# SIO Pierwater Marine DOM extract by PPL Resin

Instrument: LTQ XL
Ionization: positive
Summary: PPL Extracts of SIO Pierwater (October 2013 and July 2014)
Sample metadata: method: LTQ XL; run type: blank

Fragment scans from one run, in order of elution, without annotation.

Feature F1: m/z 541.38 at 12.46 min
peaks = {319.306: 1044, 338.930: 1562, 347.236: 1047, 349.252: 997, 363.166: 1254, 395.241: 1257, 407.397: 967, 413.187: 5805, 425.337: 1024, 453.327: 1611, 461.317: 1377, 465.250: 3091, 467.209: 1800, 479.371: 3623, 481.331: 2215, 482.949: 1797, 497.125: 7402, 498.299: 2135, 505.171: 3022, 508.104: 1119, 509.282: 9999, 510.344: 3303, 519.520: 1016, 523.405: 8085, 524.382: 1835, 525.641: 3264, 526.489: 2176, 533.035: 1028}

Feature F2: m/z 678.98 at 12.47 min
peaks = {287.333: 1279, 345.263: 1251, 433.374: 1295, 457.694: 1255, 463.391: 1875, 465.169: 2529, 467.326: 2232, 517.497: 1417, 550.302: 2364, 551.370: 4782, 588.448: 1551, 591.020: 1629, 602.218: 2607, 603.653: 1374, 634.559: 2381, 635.389: 2610, 643.096: 2457, 644.561: 1592, 645.887: 2390, 646.615: 7143, 647.428: 9999, 649.724: 1233, 654.060: 1214, 660.351: 3899, 661.420: 8041, 662.325: 1970, 663.489: 1236, 670.919: 1276}

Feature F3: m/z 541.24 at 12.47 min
peaks = {329.031: 1126, 395.267: 1183, 399.419: 772, 409.492: 834, 413.234: 3950, 437.488: 1161, 451.504: 2012, 457.383: 873, 464.733: 926, 465.502: 2920, 467.307: 881, 477.215: 1608, 479.280: 2846, 481.295: 2225, 482.452: 1155, 483.157: 1149, 491.328: 825, 496.473: 2995, 497.276: 4758, 505.132: 3625, 508.460: 3449, 509.343: 9999, 510.344: 1595, 511.294: 949, 522.525: 3042, 523.323: 7109, 524.137: 868, 525.183: 1694}

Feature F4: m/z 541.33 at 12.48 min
peaks = {305.276: 823, 325.175: 741, 351.375: 1122, 359.228: 714, 402.893: 1022, 407.255: 862, 413.310: 4472, 421.297: 1051, 425.141: 1056, 453.254: 986, 465.463: 2057, 477.266: 1110, 479.281: 2214, 481.395: 2087, 482.959: 2090, 484.508: 1219, 495.239: 803, 497.158: 6074, 503.269: 2178, 505.423: 3027, 508.353: 1597, 509.342: 9999, 510.370: 3117, 513.513: 714, 519.007: 1598, 523.296: 9452, 524.355: 1379, 531.555: 1621}

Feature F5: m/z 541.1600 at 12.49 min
peaks = {263.152: 892, 355.401: 1046, 394.222: 799, 413.356: 2961, 423.349: 884, 425.362: 804, 429.306: 1317, 441.341: 826, 453.110: 1567, 455.231: 1043, 464.446: 1527, 465.360: 2495, 467.235: 2413, 469.424: 1982, 473.218: 900, 479.399: 1213, 481.314: 1694, 482.760: 1183, 496.418: 1943, 497.290: 4216, 504.387: 1012, 505.267: 2844, 508.336: 5908, 509.377: 9999, 522.335: 4887, 523.329: 7675, 524.634: 3042, 531.541: 1354}

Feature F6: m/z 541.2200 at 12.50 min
peaks = {327.142: 720, 329.258: 1892, 359.218: 563, 411.267: 518, 413.323: 2405, 423.495: 848, 434.969: 1329, 438.185: 568, 439.214: 996, 453.035: 918, 465.103: 3164, 467.177: 1383, 477.273: 783, 480.717: 1177, 481.497: 1759, 483.104: 638, 496.286: 1006, 497.297: 4106, 502.610: 651, 503.547: 891, 505.302: 2278, 508.406: 3850, 509.311: 9740, 510.244: 1395, 511.393: 1037, 513.313: 566, 522.265: 1385, 523.349: 9999}

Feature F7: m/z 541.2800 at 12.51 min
peaks = {327.324: 1041, 329.235: 1350, 351.132: 668, 377.313: 644, 397.351: 656, 413.351: 1510, 427.431: 748, 453.382: 1380, 461.037: 1218, 465.050: 2020, 468.264: 1257, 479.202: 825, 480.485: 713, 481.282: 890, 482.751: 1610, 496.652: 1671, 497.437: 3752, 498.447: 854, 503.439: 1195, 505.414: 2827, 508.299: 2614, 509.398: 9999, 510.302: 659, 511.488: 984, 522.495: 1922, 523.339: 5468, 524.574: 2339, 525.365: 612}

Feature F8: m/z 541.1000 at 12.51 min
peaks = {323.377: 935, 392.992: 975, 413.343: 2293, 427.406: 1210, 435.307: 1065, 442.490: 954, 453.422: 1039, 461.326: 1077, 465.196: 4155, 467.279: 1285, 477.317: 989, 478.273: 1429, 479.379: 1411, 481.380: 3984, 482.257: 1006, 483.590: 1010, 497.353: 3466, 502.672: 1080, 504.234: 1955, 505.254: 3471, 508.346: 5244, 509.401: 9999, 511.414: 1158, 518.936: 951, 522.678: 4758, 523.334: 9628, 525.083: 995, 531.980: 1457}

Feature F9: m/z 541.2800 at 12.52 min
peaks = {327.319: 2096, 347.290: 1167, 379.099: 1114, 405.198: 910, 410.178: 803, 413.317: 2215, 453.384: 1745, 465.172: 2837, 467.397: 831, 479.315: 810, 481.236: 1745, 482.400: 918, 483.279: 1620, 491.190: 867, 495.412: 1449, 496.725: 3235, 497.453: 3867, 498.442: 1600, 503.159: 1139, 503.883: 774, 505.381: 3369, 508.215: 3047, 509.338: 9999, 510.475: 1163, 522.461: 886, 523.411: 8271, 524.293: 725, 525.040: 712}

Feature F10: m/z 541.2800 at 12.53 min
peaks = {329.160: 2193, 349.028: 963, 413.142: 1748, 419.306: 976, 423.297: 1404, 427.292: 1371, 429.326: 984, 435.447: 976, 453.172: 2890, 465.146: 5165, 467.232: 1725, 477.377: 1097, 479.365: 2617, 481.303: 3205, 482.670: 1387, 483.346: 1710, 497.400: 4738, 502.615: 1066, 504.807: 1185, 505.432: 1754, 508.505: 5434, 509.420: 9999, 510.359: 1388, 511.159: 1481, 522.242: 1366, 523.300: 9628, 524.301: 1106, 531.725: 973}

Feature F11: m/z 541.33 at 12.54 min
peaks = {285.220: 912, 343.271: 973, 379.098: 1451, 395.300: 1211, 406.394: 997, 413.348: 4419, 429.234: 903, 435.390: 1258, 437.451: 904, 439.264: 1115, 443.434: 933, 453.213: 1676, 465.117: 2375, 467.423: 2303, 479.442: 2258, 481.432: 2485, 483.147: 1738, 496.545: 944, 497.237: 7655, 505.326: 3806, 508.484: 2715, 509.357: 9999, 510.427: 1533, 511.430: 1044, 522.338: 1351, 523.348: 7748, 524.402: 1968, 531.711: 1404}

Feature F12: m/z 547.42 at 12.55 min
peaks = {335.257: 415, 389.345: 506, 403.010: 525, 411.403: 475, 415.347: 448, 419.342: 963, 420.300: 746, 444.331: 657, 457.362: 487, 471.103: 1752, 473.342: 797, 474.434: 828, 483.253: 530, 485.321: 774, 487.386: 2306, 488.909: 6064, 490.195: 439, 502.520: 505, 503.139: 9999, 504.354: 513, 509.167: 691, 511.306: 1300, 515.246: 5859, 516.395: 1717, 519.509: 558, 529.415: 4621, 530.391: 621, 531.438: 588}
